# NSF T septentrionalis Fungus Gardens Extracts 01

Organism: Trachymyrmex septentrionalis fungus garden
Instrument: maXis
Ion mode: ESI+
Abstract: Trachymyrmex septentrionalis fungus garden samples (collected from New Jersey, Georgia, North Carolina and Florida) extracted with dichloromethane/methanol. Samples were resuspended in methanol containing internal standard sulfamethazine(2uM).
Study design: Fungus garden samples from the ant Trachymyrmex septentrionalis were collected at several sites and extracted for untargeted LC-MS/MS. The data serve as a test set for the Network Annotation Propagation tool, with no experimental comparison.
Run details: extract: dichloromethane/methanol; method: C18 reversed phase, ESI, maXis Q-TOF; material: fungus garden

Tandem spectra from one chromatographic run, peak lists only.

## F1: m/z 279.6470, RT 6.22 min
[
166.0749   51.0
177.1274   51.0
181.0254   36.0
184.0723   84.6
211.1055   27.9
240.0958   100.0
242.1012   29.6
243.1788   29.2
261.1058   39.7
261.2409   29.2
]

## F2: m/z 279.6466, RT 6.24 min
[
176.0114   8.3
204.0421   7.9
221.0860   9.2
227.1284   12.0
228.9759   9.8
240.0981   100.0
240.2346   9.2
241.1012   8.6
244.0342   9.9
274.0073   8.9
]

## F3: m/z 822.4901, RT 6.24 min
[
282.0998   8.5
338.2784   8.2
346.0975   9.9
359.2555   10.4
473.1996   12.6
483.2467   96.8
484.2650   28.1
542.3214   100.0
543.3249   45.2
544.3307   18.9
]

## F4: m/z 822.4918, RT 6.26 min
[
295.1943   14.4
303.2712   18.0
330.3140   18.2
340.1538   17.5
483.2518   100.0
484.2481   16.5
522.2029   18.9
542.3182   66.7
543.3188   17.6
544.3375   14.6
]

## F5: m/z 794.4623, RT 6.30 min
[
288.2147   7.6
337.2676   10.5
439.2330   8.3
440.2148   9.2
457.2298   98.4
458.2357   46.5
500.2713   100.0
501.2797   38.7
502.2950   12.0
734.3343   11.3
]

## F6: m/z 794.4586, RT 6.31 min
[
252.0332   7.6
292.9068   8.0
411.1781   6.9
438.2150   7.1
457.2356   78.9
458.2336   10.9
483.2477   7.0
500.2743   100.0
501.2984   9.4
734.3307   8.6
]

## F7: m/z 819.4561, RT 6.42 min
[
319.2889   5.8
320.2866   6.2
341.2654   100.0
342.2668   20.5
343.2685   4.4
421.2273   15.3
422.2221   3.1
]

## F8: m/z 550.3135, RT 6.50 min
[
245.2252   7.5
263.1387   11.9
263.2353   14.3
337.2725   100.0
338.2699   13.0
357.1737   8.2
379.2937   10.2
385.2917   29.5
386.3075   8.1
473.3455   38.6
]

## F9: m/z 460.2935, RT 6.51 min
[
184.0894   16.8
195.1238   100.0
231.1395   21.8
235.1039   13.0
254.8283   13.2
284.1843   13.0
363.3091   41.4
381.1599   20.3
385.3030   31.1
399.2498   14.6
]

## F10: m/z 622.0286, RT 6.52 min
[
219.0137   6.7
325.2923   7.9
351.1578   7.6
376.9291   8.4
429.3488   6.5
453.1666   8.7
539.9997   15.9
541.0078   6.4
558.0145   8.8
622.0275   100.0
]

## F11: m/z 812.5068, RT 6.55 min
[
282.2831   4.6
354.2369   4.6
433.2308   5.0
459.2475   81.0
460.2545   27.6
487.2260   12.1
518.3231   100.0
519.3217   20.2
593.3652   4.3
812.5189   4.8
]

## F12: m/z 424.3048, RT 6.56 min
[
208.1345   9.5
283.1927   8.0
296.0570   11.6
301.2094   11.0
320.2260   13.7
327.1712   9.7
334.1464   14.0
391.3106   8.3
399.1832   8.9
424.3056   100.0
]
